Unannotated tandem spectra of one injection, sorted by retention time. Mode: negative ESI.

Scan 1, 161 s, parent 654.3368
strong (>30%): 580.3016 327.2253 268.7931 270.0801 283.2351 301.1049 580.2644
medium (5-30%): 94.9203 270.7965 301.1219 345.1371 604.3276

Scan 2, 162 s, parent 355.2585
strong (>30%): 101.0761 59.0163 88.0392 121.9452 266.2146

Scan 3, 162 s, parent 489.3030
strong (>30%): 489.2917

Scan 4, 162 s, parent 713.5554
strong (>30%): 713.5498 661.4086

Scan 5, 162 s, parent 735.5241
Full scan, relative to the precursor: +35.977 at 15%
strong (>30%): 685.5146 713.5536 714.5261 154.8832 713.5686
medium (5-30%): 661.5098 661.5424 685.4595 685.5625 686.5084

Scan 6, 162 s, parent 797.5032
strong (>30%): 685.5330 94.9258 685.4999 745.5499 797.5027
medium (5-30%): 661.4159 685.5551 713.5123 713.5573

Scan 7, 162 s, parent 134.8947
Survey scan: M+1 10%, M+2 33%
strong (>30%): 99.9266
medium (5-30%): 134.8947
weak (<5%): 108.0393

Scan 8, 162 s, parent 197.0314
strong (>30%): 61.9923 41.9973
medium (5-30%): 99.9266 111.0053 45.9947 59.0120 68.0015 136.8849

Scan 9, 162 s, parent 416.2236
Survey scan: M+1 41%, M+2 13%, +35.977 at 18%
strong (>30%): 92.9280 130.0881 178.0906 94.9258 134.0393 226.0877

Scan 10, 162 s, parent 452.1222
strong (>30%): 134.0458 317.0669
medium (5-30%): 75.0085 255.2316 416.2250 95.0107 96.9572 144.8660 157.0328 196.0372 199.0331 215.0306 227.1940 229.0489 257.0419 271.0555 334.0830 410.3320

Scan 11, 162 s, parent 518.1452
strong (>30%): 271.0648 134.0458 111.0216 406.1048
medium (5-30%): 317.0694 518.1446 92.9240 199.0370 268.7931 383.0852 406.1388 452.2891 452.3518

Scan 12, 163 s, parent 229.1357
strong (>30%): 149.0254 60.0168 87.0098 94.9257 96.9557 100.0053

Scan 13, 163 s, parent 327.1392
strong (>30%): 134.0490 135.0514
medium (5-30%): 59.0163 74.0320 92.9280 94.9284 80.9168 111.0556 125.0650 267.0955 281.1436

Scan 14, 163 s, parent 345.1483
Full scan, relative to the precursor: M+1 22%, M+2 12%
strong (>30%): 74.0272 134.0473 135.0530 235.1539
medium (5-30%): 78.9183 94.9284 229.1402 267.1736 59.0131 91.0520 92.9266 98.0296 111.0585 150.1269 166.1195 176.1065 178.1205 210.1483

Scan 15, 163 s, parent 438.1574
strong (>30%): 134.0457 267.1713 213.0590 262.7843 292.0811 372.1875 94.9216 115.0414 144.0722 152.0475 166.1231 235.1389

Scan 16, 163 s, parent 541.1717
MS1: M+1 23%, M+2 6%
strong (>30%): 134.0473 406.1102 541.1677 271.0692

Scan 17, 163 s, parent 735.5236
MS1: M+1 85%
strong (>30%): 134.0441 541.1611 406.1158 685.5363 271.0553
medium (5-30%): 542.1684 686.5079 686.5631

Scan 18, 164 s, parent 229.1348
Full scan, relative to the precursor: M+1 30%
strong (>30%): 94.9230 74.0260 87.0072 91.0574 96.9585 147.0269 149.0271 149.0374

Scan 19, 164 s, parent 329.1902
strong (>30%): 61.9878 134.0457

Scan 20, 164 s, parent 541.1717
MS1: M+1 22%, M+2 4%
strong (>30%): 134.0473 406.1130 541.1644 271.0600

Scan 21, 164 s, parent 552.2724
strong (>30%): 134.0506 541.1677 406.1074 271.0600
medium (5-30%): 327.2352 283.2373 140.0179 272.0603 45.0004 140.0062 407.1104 542.1619

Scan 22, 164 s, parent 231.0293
strong (>30%): 74.0236 75.0073 153.1028 59.0174 74.0333 87.0085 141.1024 153.0767 171.1335

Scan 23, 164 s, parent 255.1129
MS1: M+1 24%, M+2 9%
strong (>30%): 91.0574 88.0444 201.8339 43.0003 84.0058 97.0402 103.0506 103.0592 147.0422 149.0254 164.0739 198.9497 219.8415

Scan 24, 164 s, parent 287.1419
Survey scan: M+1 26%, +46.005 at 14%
strong (>30%): 74.0236 92.9307 94.9257 41.9964 209.1636 241.1583

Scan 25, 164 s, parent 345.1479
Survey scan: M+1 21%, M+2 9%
strong (>30%): 74.0260 235.1453 134.0506 166.1213 227.0626 229.1317 59.0087 178.1242 235.1324 267.1736
medium (5-30%): 78.9158 92.9212 97.0402 98.0226 110.0642 217.1373 249.1642 261.1173

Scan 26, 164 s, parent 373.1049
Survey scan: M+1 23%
strong (>30%): 111.0171 261.0855 229.0488 41.9973 157.0274

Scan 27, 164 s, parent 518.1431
strong (>30%): 406.1187 271.0623 134.0506 111.0185
medium (5-30%): 518.1379 452.1215 317.0692 383.0877 92.9307 199.0429 268.7953 292.0811

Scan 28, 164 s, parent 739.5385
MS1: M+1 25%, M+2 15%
strong (>30%): 687.5318
medium (5-30%): 689.5671 688.5380 689.5413

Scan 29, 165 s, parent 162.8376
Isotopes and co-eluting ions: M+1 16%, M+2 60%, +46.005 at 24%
strong (>30%): 90.0212

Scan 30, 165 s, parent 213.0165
strong (>30%): 94.9243 94.9339 99.0101
medium (5-30%): 85.0276 87.0111

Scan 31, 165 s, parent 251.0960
strong (>30%): 147.0473 129.0340 43.0012 251.0932
medium (5-30%): 61.0071 71.0108 99.0310 101.0252 131.0497 61.0115 120.9556 128.0399

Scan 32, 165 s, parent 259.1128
strong (>30%): 74.0272 129.0404 181.1393
medium (5-30%): 41.9991 112.1124 124.1130 147.0490

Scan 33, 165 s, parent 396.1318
strong (>30%): 134.0473 261.0787
medium (5-30%): 157.0344 255.1125

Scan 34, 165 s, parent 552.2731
strong (>30%): 327.2327 140.0129 283.2373
medium (5-30%): 303.2272 44.9976 196.0410 242.0472 253.2151 478.2797 552.2659 168.0375 177.1691 229.1976 253.2330 261.0787 303.2468 304.2263 478.2981

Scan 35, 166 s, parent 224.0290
strong (>30%): 163.0102 42.0046 94.9833 128.0416 160.9946
medium (5-30%): 80.9624 98.0310 108.0466 128.0463

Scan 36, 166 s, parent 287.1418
strong (>30%): 74.0212 42.0019 209.1637 94.9258 140.1443 241.1562

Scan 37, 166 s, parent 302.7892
strong (>30%): 135.0514 134.0523 110.0244
medium (5-30%): 92.9267 94.9244 111.0201 74.0212 82.0241 92.9348 111.0127 130.0800 130.0912 169.1286

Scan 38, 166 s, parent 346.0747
strong (>30%): 78.9209 134.0458
medium (5-30%): 92.9199 94.9216 157.0275

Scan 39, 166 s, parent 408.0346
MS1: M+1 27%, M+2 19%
strong (>30%): 134.0442 143.0671 273.0997

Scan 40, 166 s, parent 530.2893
strong (>30%): 281.2475
medium (5-30%): 480.3072 255.2293 303.2372 305.2420 224.0639 242.0495 253.2264 305.2641

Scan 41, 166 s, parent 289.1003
strong (>30%): 91.0561 134.0425 149.0374 171.0950 255.1149 94.9244 96.9212 109.0773 117.0303 170.0893

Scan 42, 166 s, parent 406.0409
strong (>30%): 134.0458
medium (5-30%): 261.0720 271.1064 157.0345 157.0222

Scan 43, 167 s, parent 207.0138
strong (>30%): 43.0003 136.0526 59.0098 101.0379 119.0194 145.0081 179.0387

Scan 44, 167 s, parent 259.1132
strong (>30%): 74.0224 160.9910 42.0009 163.0102 181.1393
medium (5-30%): 169.1249

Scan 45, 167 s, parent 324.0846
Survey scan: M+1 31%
strong (>30%): 92.9280 111.0156 127.0941 146.8668 148.8694 210.1606 280.0657

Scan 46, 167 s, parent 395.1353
strong (>30%): 134.0474
medium (5-30%): 260.0830 261.0720 156.0342 157.0327
weak (<5%): 107.0353

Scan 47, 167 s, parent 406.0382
strong (>30%): 134.0458 271.0970
medium (5-30%): 260.0807 261.0788 157.0292 113.0577 156.0342

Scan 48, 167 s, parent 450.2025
strong (>30%): 189.0726 260.0830 134.0474 130.0816 212.0675 260.0671 271.0901 316.0643 450.1995
medium (5-30%): 44.9995 156.0289 252.0761 253.2107 261.0811 270.0685 291.0878 316.0743 333.1128

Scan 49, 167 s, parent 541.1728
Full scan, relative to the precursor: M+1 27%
strong (>30%): 134.0458 541.1711 406.1131 271.0647

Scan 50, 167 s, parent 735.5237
strong (>30%): 687.5356
medium (5-30%): 685.5218 688.5603

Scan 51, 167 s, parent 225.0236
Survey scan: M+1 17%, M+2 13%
strong (>30%): 163.0066 42.9994 94.9791
medium (5-30%): 129.0356 76.9695 207.0131 120.9773 160.9892 92.9239 102.9736 116.0504 128.0431 142.0738 144.9861 145.0081 158.0592 164.0092

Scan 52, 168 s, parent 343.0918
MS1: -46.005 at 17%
strong (>30%): 229.1360 91.0547
medium (5-30%): 98.0241 115.0460 115.0565 134.0620 233.0900 42.0019 92.9293 137.0707 189.0533 283.2587 59.0206 117.0349 125.0321 129.0260 131.0900 137.0789

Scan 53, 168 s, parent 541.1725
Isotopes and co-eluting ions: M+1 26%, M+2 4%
strong (>30%): 134.0458 406.1131 271.0623 541.1744

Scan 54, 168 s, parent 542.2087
strong (>30%): 134.0441 271.0600 407.1190 135.0481
medium (5-30%): 406.1160 272.0673

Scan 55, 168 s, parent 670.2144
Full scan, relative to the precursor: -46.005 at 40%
strong (>30%): 134.0458 542.1718 670.2153 407.1190 271.0693
medium (5-30%): 135.0498 272.0673 406.1216 268.8046 406.0933 492.3423 535.1667 536.1522
weak (<5%): 135.0579 267.2196 401.0884 405.1198 452.1096

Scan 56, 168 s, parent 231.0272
strong (>30%): 74.0273 84.0845
medium (5-30%): 41.9973 71.0120 87.0072 141.1024

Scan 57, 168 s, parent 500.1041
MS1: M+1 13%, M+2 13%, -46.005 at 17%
strong (>30%): 134.0474
medium (5-30%): 207.0111 347.0427 207.0253 303.2372 326.0570 464.0912 482.0826 135.0449 140.9756 142.9764 157.0310 172.9934 190.9922 208.0151 292.0860 303.2445 304.2339

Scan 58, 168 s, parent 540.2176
strong (>30%): 134.0474
medium (5-30%): 270.0639 406.1133 405.1171 271.0624

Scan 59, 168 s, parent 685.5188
strong (>30%): 685.5256
medium (5-30%): 281.2451 506.3208 541.1647
weak (<5%): 556.2723 168.0467 328.2376 540.1649 270.0501 283.2328 405.1058 406.1019 507.3204 635.3978 655.3550 683.3384

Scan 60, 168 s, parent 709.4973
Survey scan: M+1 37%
strong (>30%): 659.5019 685.5330
medium (5-30%): 660.5091
weak (<5%): 657.4863 686.5193 659.4550

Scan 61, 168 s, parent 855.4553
strong (>30%): 659.5164 659.4839 92.9280
medium (5-30%): 94.9271 855.4658 152.8804 685.5256 150.8855 152.9395 154.8762 660.5054

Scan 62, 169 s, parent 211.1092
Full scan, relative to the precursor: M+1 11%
strong (>30%): 130.0896 92.9280 94.9216
medium (5-30%): 121.0298

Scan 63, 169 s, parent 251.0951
strong (>30%): 129.0356 147.0474
medium (5-30%): 42.9994 251.0955 131.0514 61.0116 89.0254 233.0793 99.0241 101.0224
weak (<5%): 59.0131 71.0155 73.0308 85.0290 130.0864

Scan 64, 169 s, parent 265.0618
strong (>30%): 129.0372 96.9599 151.0288
medium (5-30%): 147.0474 150.0168 165.0401 41.9964 42.9985 74.0273 79.9578 81.0104 83.0300 99.0241 107.0092 109.0039 122.0352 124.0192 131.0578

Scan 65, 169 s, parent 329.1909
strong (>30%): 61.9901
medium (5-30%): 134.0458 42.9994 154.9514 163.0048

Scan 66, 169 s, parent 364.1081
strong (>30%): 134.0474 229.0574 157.0292 199.0410
medium (5-30%): 94.9791 96.9821 294.1453 307.0959 310.9913

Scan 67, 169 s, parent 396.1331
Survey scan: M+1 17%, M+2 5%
strong (>30%): 134.0490 261.0766
medium (5-30%): 157.0310

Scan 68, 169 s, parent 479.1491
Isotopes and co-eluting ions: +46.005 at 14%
strong (>30%): 134.0474 344.0988 261.0811
medium (5-30%): 479.1438 157.0345 254.2179 345.1083 255.2293 282.2569 343.0909 345.0927 396.1258

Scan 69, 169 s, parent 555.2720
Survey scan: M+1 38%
strong (>30%): 555.2653 327.2227 344.0858 283.2588
medium (5-30%): 152.9968 281.2498 479.1407 227.0437 479.1684 506.3113 59.0098 67.0581 93.0676 134.0409 171.0050 197.0418 227.0267 261.0698

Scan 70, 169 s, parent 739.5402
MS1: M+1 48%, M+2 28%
strong (>30%): 687.5432 689.5564
medium (5-30%): 555.2587 555.2852 327.2379 506.3145 688.5310 690.5530 153.0020 168.0467 283.2446 327.2227 690.5862 687.4843

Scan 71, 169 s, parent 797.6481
strong (>30%): 797.6415 687.5469 689.5490
medium (5-30%): 92.9294 94.9230 688.5494 688.5273 690.5714 739.5345

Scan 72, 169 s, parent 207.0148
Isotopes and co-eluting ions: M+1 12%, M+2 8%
strong (>30%): 42.9994 120.9664 136.0526

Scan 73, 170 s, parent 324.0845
strong (>30%): 134.0539 46.9968 61.9934 111.0186 127.0861 133.0147

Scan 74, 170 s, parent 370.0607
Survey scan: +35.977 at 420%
strong (>30%): 41.9982 128.0352 134.0408 134.0490 146.0539 217.1270

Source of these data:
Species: Homo sapiens
MS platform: ABI Sciex 6600 TripleTOF
This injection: genotype: circLARP2 knockout; strain: PLC/PRF/5 (PLC) hepatocellular carcinoma cell line; material: Cultured cells; chromatography: HILIC; ACQUITY UPLC BEH Amide (100 x 2.1mm,1.7um)
Data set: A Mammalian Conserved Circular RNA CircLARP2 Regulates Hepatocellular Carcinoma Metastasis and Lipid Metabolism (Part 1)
